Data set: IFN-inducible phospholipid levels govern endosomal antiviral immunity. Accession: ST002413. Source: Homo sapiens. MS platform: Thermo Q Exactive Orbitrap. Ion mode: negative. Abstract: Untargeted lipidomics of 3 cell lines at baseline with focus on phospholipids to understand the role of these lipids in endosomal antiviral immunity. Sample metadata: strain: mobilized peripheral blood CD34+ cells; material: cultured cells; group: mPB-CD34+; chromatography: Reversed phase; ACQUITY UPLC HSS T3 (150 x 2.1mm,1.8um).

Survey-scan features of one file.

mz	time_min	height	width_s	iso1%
367.217	6.22	2.3e4	4	-
416.024	6.22	5.0e3	101	-
790.560	6.23	4.9e3	39	-
184.098	6.23	4.6e3	6	-
166.098	6.23	4.6e3	7	-
299.160	6.23	4.5e3	8	-
207.114	6.23	4.3e3	19	-
212.006	6.23	4.2e3	14	-
746.566	6.23	4.2e3	14	-
335.191	6.23	3.9e3	4	-
236.105	6.23	3.9e3	7	-
311.188	6.24	5.0e3	4	-
332.175	6.25	4.9e3	10	-
569.136	6.25	4.1e3	12	-
526.317	6.26	1.5e4	4	-
512.302	6.26	1.3e4	4	-
172.098	6.26	4.2e3	3	-
265.218	6.26	3.8e3	38	-
1480.988	6.27	6.1e3	11	-
269.152	6.27	5.3e3	11	-
216.124	6.27	4.3e3	22	-
255.089	6.27	4.2e3	4	-
349.206	6.27	4.0e3	3	-
150.067	6.28	2.4e4	27	-
229.110	6.28	4.9e3	31	-
311.136	6.28	4.8e3	23	-
342.130	6.28	4.6e3	11	-
170.118	6.28	4.1e3	4	-
232.966	6.28	3.9e3	7	-
162.939	6.28	3.9e3	3	-
256.847	6.29	5.4e3	14	-
209.130	6.29	4.4e3	34	-
237.187	6.29	4.3e3	6	-
203.094	6.29	4.0e3	4	-
205.110	6.30	5.7e3	42	-
150.056	6.30	5.0e3	44	-
158.090	6.30	5.0e3	31	-
369.129	6.30	4.6e3	8	-
266.152	6.30	4.6e3	12	-
251.115	6.30	4.5e3	7	-
830.595	6.30	4.0e3	9	-
248.141	6.30	3.8e3	6	-
209.155	6.31	4.9e3	53	-
305.024	6.31	4.8e3	10	-
256.201	6.31	3.8e3	2	-
557.335	6.32	1.0e4	8	36
169.062	6.32	3.8e3	6	-
276.993	6.33	4.2e3	10	-
421.228	6.33	4.0e3	4	-
407.917	6.33	4.0e3	6	-
196.994	6.33	3.8e3	4	-
474.264	6.34	7.5e3	3	-
310.240	6.34	3.8e3	3	-
608.359	6.35	1.3e4	5	-
393.286	6.35	5.7e3	6	-
597.307	6.36	7.1e3	3	-
208.940	6.36	4.7e3	19	-
699.500	6.36	3.9e3	5	-
195.103	6.36	3.9e3	26	-
408.314	6.37	1.6e4	6	-
411.244	6.37	1.2e4	5	-
394.298	6.37	9.5e3	8	-
403.196	6.38	2.0e4	15	28
422.329	6.38	1.4e4	7	31
243.161	6.38	5.4e3	76	-
332.272	6.38	4.2e3	5	-
242.185	6.38	3.9e3	15	-
593.163	6.39	3.0e4	4	43
485.284	6.39	7.8e3	5	-
656.159	6.39	6.6e3	5	-
195.114	6.39	4.4e3	4	-
217.110	6.39	4.4e3	23	-
465.129	6.39	4.2e3	10	-
439.938	6.39	4.0e3	15	-
299.260	6.40	3.5e4	16	21
526.280	6.40	1.2e4	4	-
384.145	6.40	1.0e4	3	-
368.149	6.40	9.7e3	7	-
522.286	6.40	7.4e3	4	-
270.976	6.40	5.6e3	186	-
1465.971	6.40	4.7e3	11	-
228.161	6.40	4.0e3	6	-
229.930	6.40	3.7e3	10	-
225.125	6.41	4.9e3	13	-
272.884	6.41	4.3e3	11	-
232.966	6.41	4.1e3	12	-
250.146	6.42	3.1e4	6	-
455.270	6.42	8.3e3	4	-
506.150	6.42	3.8e3	6	-
271.193	6.43	5.4e3	53	-
264.198	6.43	5.4e3	25	-
371.950	6.43	5.2e3	27	-
673.484	6.43	5.0e3	14	-
291.009	6.43	4.8e3	16	-
835.629	6.44	5.7e3	16	-
1165.990	6.44	5.3e3	16	-
249.079	6.44	4.8e3	5	-
452.956	6.46	4.8e3	36	-
438.940	6.46	4.1e3	7	-
499.297	6.46	6.2e3	2	-
311.136	6.46	5.2e3	10	-
266.152	6.46	4.6e3	9	-
295.138	6.46	4.4e3	10	-
419.321	6.46	4.2e3	8	-
214.153	6.47	4.9e3	48	-
806.592	6.47	4.2e3	5	-
450.264	6.50	8.3e3	3	-
205.962	6.50	5.6e3	45	-
557.291	6.50	4.9e3	3	-
439.127	6.50	4.8e3	4	-
166.098	6.50	4.5e3	8	-
403.129	6.50	4.0e3	12	-
753.566	6.51	4.1e3	9	-
246.825	6.51	3.8e3	7	-
165.103	6.51	3.7e3	7	-
279.165	6.52	4.4e3	9	-
295.265	6.53	5.3e3	58	-
411.095	6.53	4.2e3	12	-
209.005	6.53	4.2e3	13	-
249.150	6.53	4.1e3	3	-
240.206	6.53	3.9e3	4	-
162.067	6.53	3.8e3	5	-
713.354	6.54	6.4e3	5	-
421.228	6.54	4.8e3	7	-
283.139	6.54	4.5e3	12	-
459.329	6.54	4.1e3	17	-
160.978	6.54	3.9e3	11	-
223.020	6.54	3.8e3	10	-
471.269	6.55	1.2e4	3	-
253.145	6.55	4.6e3	29	-
449.314	6.55	4.0e3	8	-
820.608	6.56	5.2e3	13	-
383.145	6.56	4.8e3	12	-
222.125	6.56	4.2e3	14	-
331.001	6.56	4.0e3	8	-
421.933	6.56	3.8e3	7	-
221.155	6.57	2.3e4	5	-
283.249	6.57	4.5e3	13	-
817.619	6.57	4.0e3	15	-
416.024	6.57	4.0e3	14	-
538.317	6.58	1.3e4	4	-
552.333	6.58	1.1e4	5	-
313.080	6.58	7.0e3	4	-
506.379	6.58	4.2e3	7	-
251.130	6.58	4.0e3	5	-
211.929	6.58	4.5e3	30	-
225.186	6.59	3.9e4	20	15
150.067	6.59	1.7e4	3	-
597.307	6.59	1.4e4	5	-
415.272	6.59	5.2e3	7	-
167.107	6.59	4.8e3	33	-
209.130	6.59	4.8e3	6	-
342.130	6.59	4.5e3	11	-
303.201	6.61	7.0e3	4	-
391.022	6.61	6.4e3	27	-
503.150	6.61	5.8e3	22	-
830.594	6.61	5.6e3	24	-
453.954	6.61	4.9e3	5	-
299.160	6.61	4.4e3	6	-
522.286	6.62	8.1e3	6	-
220.955	6.62	6.0e3	25	-
557.335	6.62	4.6e3	4	-
195.103	6.62	4.4e3	9	-
195.906	6.63	1.9e4	237	-
234.873	6.63	1.4e4	194	-
423.163	6.63	5.8e3	13	-
195.139	6.63	5.3e3	23	-
339.328	6.63	5.1e3	14	-
211.063	6.63	4.9e3	39	-
214.153	6.63	4.8e3	19	-
271.862	6.63	4.5e3	10	-
189.008	6.63	4.5e3	19	-
181.857	6.63	4.0e3	8	-
339.218	6.65	2.6e4	9	-
489.192	6.65	1.0e4	12	-
317.891	6.65	7.2e3	13	-
598.167	6.65	6.4e3	10	-
584.150	6.65	5.7e3	9	-
1165.990	6.65	5.3e3	8	-
332.272	6.65	5.1e3	23	-
197.852	6.65	4.9e3	17	-
225.125	6.65	4.5e3	8	-
255.089	6.65	4.3e3	14	-
162.067	6.65	4.3e3	11	-
479.120	6.66	1.7e4	10	36
397.161	6.66	1.5e4	10	30
368.149	6.66	1.4e4	4	-
502.146	6.66	1.0e4	9	-
249.150	6.66	9.9e3	6	-
421.241	6.66	9.6e3	15	-
503.132	6.66	8.7e3	4	-
597.167	6.66	7.2e3	10	-
517.161	6.66	6.9e3	6	-
246.825	6.66	6.1e3	14	-
501.148	6.66	5.8e3	10	-
208.849	6.66	5.4e3	38	-
165.837	6.66	5.3e3	26	-
223.083	6.66	4.9e3	31	-
276.993	6.66	4.4e3	14	-
301.240	6.66	4.4e3	8	-
439.127	6.68	2.6e4	10	33
183.012	6.68	2.4e4	13	-
701.392	6.68	1.3e4	7	-
503.208	6.68	1.0e4	12	-
679.410	6.68	9.5e3	6	-
602.349	6.68	8.3e3	3	-
423.184	6.68	6.3e3	9	-
437.179	6.68	5.6e3	8	-
503.245	6.68	5.5e3	5	-
255.161	6.68	5.5e3	18	-
506.150	6.68	5.4e3	15	-
205.160	6.68	4.9e3	16	-
580.364	6.68	4.9e3	7	-
583.152	6.68	4.7e3	10	-
753.566	6.68	4.3e3	6	-
162.913	6.68	4.1e3	11	-
163.040	6.68	3.9e3	4	-
237.872	6.69	1.5e4	225	-
515.164	6.69	9.3e3	11	-
196.902	6.69	8.8e3	80	-
229.145	6.69	6.8e3	9	-
1013.630	6.69	6.4e3	4	-
497.190	6.69	6.1e3	7	-
163.840	6.69	5.1e3	15	-
237.187	6.69	5.1e3	74	-
242.185	6.69	5.0e3	23	-
171.885	6.69	4.5e3	13	-
172.098	6.69	4.2e3	18	-
211.850	6.69	4.1e3	10	-
201.859	6.70	1.2e4	14	-
516.162	6.70	9.2e3	11	-
465.129	6.70	6.3e3	43	-
506.183	6.70	5.8e3	10	-
204.114	6.70	5.2e3	21	-
455.252	6.70	5.1e3	34	-
208.940	6.70	4.2e3	23	-
182.950	6.72	9.8e3	187	-
553.179	6.72	8.7e3	26	-
285.208	6.72	5.4e3	50	-
198.905	6.72	4.9e3	7	-
234.982	6.72	4.2e3	37	-
150.055	6.72	4.2e3	6	-
217.110	6.72	4.1e3	14	-
194.082	6.72	4.0e3	4	-
202.940	6.72	4.0e3	11	-
216.998	6.72	3.9e3	17	-
183.005	6.73	5.8e3	40	-
813.551	6.73	4.3e3	10	-
268.861	6.73	4.1e3	14	-
276.161	6.73	4.1e3	3	-
450.265	6.74	2.5e4	5	27
272.862	6.74	9.4e3	133	-
983.619	6.74	6.7e3	7	65
215.129	6.74	5.8e3	86	-
216.881	6.74	5.5e3	23	-
210.932	6.74	5.2e3	130	-
257.213	6.74	5.0e3	37	-
209.130	6.74	3.8e3	11	-
285.245	6.75	8.5e3	18	-
571.351	6.75	6.9e3	12	-
270.976	6.75	6.1e3	17	-
198.865	6.75	6.1e3	26	-
578.349	6.75	5.7e3	4	-
178.880	6.75	5.6e3	52	-
325.313	6.75	5.6e3	102	-
256.847	6.75	4.6e3	4	-
180.923	6.75	4.5e3	21	-
284.196	6.75	4.1e3	13	-
188.083	6.75	4.1e3	4	-
298.248	6.76	1.3e4	70	-
266.863	6.76	5.4e3	104	-
508.151	6.76	5.1e3	6	-
195.139	6.76	5.1e3	13	-
153.055	6.76	4.0e3	3	-
195.855	6.76	4.0e3	8	-
297.208	6.76	3.8e3	8	-
367.233	6.77	9.5e3	16	-
552.333	6.77	6.5e3	5	-
538.318	6.77	5.7e3	4	-
159.066	6.77	5.6e3	59	-
673.484	6.77	5.3e3	15	-
699.499	6.77	4.6e3	5	-
925.578	6.78	1.2e4	5	41
638.334	6.78	5.2e3	17	-
806.591	6.78	4.6e3	15	-
170.082	6.78	4.0e3	4	-
621.322	6.79	1.2e4	3	-
255.247	6.79	6.7e3	15	-
180.856	6.79	6.0e3	10	-
432.196	6.79	5.4e3	23	-
174.992	6.79	4.3e3	46	-
351.222	6.79	3.8e3	4	-
653.304	6.80	3.5e4	4	54
939.595	6.80	1.3e4	6	38
255.136	6.80	5.4e3	41	-
753.566	6.80	5.2e3	6	-
181.087	6.80	4.8e3	42	-
845.614	6.80	4.3e3	7	-
311.137	6.80	4.1e3	6	-
207.114	6.80	3.8e3	7	-
213.114	6.81	5.9e3	70	-
253.145	6.81	5.4e3	7	-
449.329	6.81	5.2e3	5	-
271.193	6.81	5.1e3	9	-
185.911	6.81	4.8e3	25	-
860.641	6.81	4.7e3	4	-
194.989	6.81	4.6e3	20	-
280.237	6.81	4.3e3	12	-
214.190	6.83	1.5e4	269	-
788.584	6.83	4.4e3	7	-
150.056	6.83	4.1e3	9	-
403.129	6.83	3.9e3	5	-
881.552	6.84	1.2e4	6	54
171.957	6.84	5.7e3	49	-
204.114	6.84	5.3e3	15	-
438.940	6.84	4.8e3	15	-
178.966	6.84	4.1e3	4	-
500.281	6.85	3.0e4	5	26
895.568	6.85	1.2e4	7	57
160.072	6.85	3.9e3	6	-
524.280	6.86	1.2e4	3	-
430.291	6.86	5.1e3	8	-
816.580	6.86	4.4e3	10	-
211.064	6.86	4.4e3	46	-
256.847	6.86	4.3e3	4	-
416.024	6.86	3.9e3	4	-
588.333	6.87	1.7e4	4	-
837.523	6.87	1.4e4	6	51
402.133	6.87	1.0e4	31	-
583.330	6.87	9.1e3	4	-
167.107	6.89	5.1e3	7	-
208.825	6.89	5.1e3	6	-
802.600	6.89	4.7e3	8	-
429.288	6.90	2.1e4	9	-
602.349	6.90	1.4e4	4	44
851.541	6.90	1.4e4	8	58
622.339	6.90	7.1e3	6	-
255.223	6.90	5.8e3	26	-
407.917	6.90	4.3e3	18	-
813.551	6.90	4.1e3	6	-
476.280	6.91	2.0e4	4	32
214.847	6.91	4.3e3	12	-
158.090	6.91	4.2e3	29	-
183.066	6.91	3.8e3	6	-
807.515	6.92	2.1e4	6	48
268.237	6.92	4.8e3	58	-
266.152	6.92	4.3e3	5	-
355.287	6.92	4.1e3	5	-
793.500	6.94	1.6e4	7	45
150.067	6.94	1.5e4	7	-
311.260	6.94	5.1e3	9	-
774.532	6.94	4.7e3	13	-
585.367	6.95	9.6e3	6	-
437.109	6.95	7.2e3	22	-
820.608	6.95	5.1e3	18	-
220.955	6.95	4.4e3	6	-
222.961	6.95	4.1e3	8	-
508.150	6.95	4.0e3	6	-
571.351	6.95	1.2e4	5	31
565.337	6.95	5.7e3	3	-
762.569	6.95	4.6e3	9	-
439.938	6.95	3.9e3	11	-
152.035	6.96	5.2e3	52	-
411.096	6.96	4.8e3	12	-
449.329	6.96	4.7e3	6	-
305.024	6.96	4.0e3	3	-
763.489	6.97	2.0e4	7	37
313.240	6.97	1.7e4	8	-
232.870	6.97	5.4e3	12	-
214.153	6.97	4.7e3	11	-
216.013	6.97	4.1e3	5	-
578.349	6.98	2.1e4	4	27
564.333	6.98	1.8e4	4	-
749.473	6.98	1.3e4	8	51
255.246	6.98	7.0e3	37	-
256.847	6.98	4.7e3	10	-
295.138	6.98	4.2e3	18	-
170.082	6.98	3.8e3	7	-
195.139	6.99	4.9e3	9	-
180.856	6.99	4.6e3	21	-
209.005	6.99	4.5e3	12	-
179.857	6.99	4.3e3	24	-
367.360	6.99	3.9e3	8	-
416.024	6.99	3.9e3	10	-
165.041	7.00	3.3e4	4	-
469.286	7.00	3.0e4	4	33
395.268	7.00	4.0e3	10	-
309.281	7.02	5.3e3	6	-
171.027	7.02	3.9e3	4	-
1165.992	7.03	6.2e3	31	-
276.993	7.03	5.8e3	49	-
384.968	7.03	5.0e3	39	-
232.966	7.03	4.1e3	13	-
150.055	7.03	4.0e3	11	-
719.462	7.04	1.6e4	8	60
513.312	7.04	1.5e4	5	-
223.020	7.04	5.1e3	22	-
727.551	7.04	4.7e3	6	-
256.201	7.04	4.5e3	9	-
201.941	7.04	4.0e3	8	-
